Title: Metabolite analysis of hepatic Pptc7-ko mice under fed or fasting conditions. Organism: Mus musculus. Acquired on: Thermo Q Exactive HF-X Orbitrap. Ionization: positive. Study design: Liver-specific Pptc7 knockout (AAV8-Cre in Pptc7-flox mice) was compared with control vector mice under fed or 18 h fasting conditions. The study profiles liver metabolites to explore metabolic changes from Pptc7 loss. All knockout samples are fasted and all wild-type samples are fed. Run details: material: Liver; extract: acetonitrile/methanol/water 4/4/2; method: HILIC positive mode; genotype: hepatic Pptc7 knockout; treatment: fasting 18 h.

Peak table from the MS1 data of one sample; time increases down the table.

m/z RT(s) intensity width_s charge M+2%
115.054 32 2.2e6 3 - -
145.101 32 2.0e6 3 - -
279.122 32 2.0e6 3 - -
252.138 32 1.9e6 2 - -
99.044 32 1.5e6 5 - -
121.092 32 1.4e6 3 - -
173.096 32 1.3e6 2 - -
476.263 32 3.3e6 2 - -
69.034 32 1.5e6 3 - -
569.229 33 2.8e6 3 1 -
372.347 33 2.3e6 2 - -
392.312 33 2.3e6 5 - -
440.357 33 1.8e6 2 - -
211.169 33 1.7e6 3 - -
123.080 33 1.5e6 3 - -
256.227 33 1.5e6 2 - -
130.086 33 1.4e6 3 - -
334.310 33 3.5e6 3 - -
386.325 33 2.7e6 3 - -
134.096 33 2.0e6 3 - -
200.164 33 1.7e6 2 - -
175.148 33 1.1e6 3 - -
244.227 34 2.9e6 2 - -
326.305 34 1.5e6 2 - -
384.309 34 1.1e6 3 - -
288.253 34 3.4e6 2 - -
628.499 34 2.7e6 2 - -
366.300 34 2.4e6 5 - -
614.483 34 2.1e6 2 - -
172.133 34 1.8e6 2 - -
109.101 34 1.6e6 3 - -
95.086 34 1.6e6 5 - -
81.070 34 1.0e6 3 - -
341.304 34 7.3e5 5 - -
810.525 34 6.8e5 7 - -
808.513 35 2.6e6 6 - -
254.247 35 2.3e6 2 - -
180.102 35 2.3e6 2 - -
651.534 35 2.2e6 3 - -
232.190 35 2.0e6 2 - -
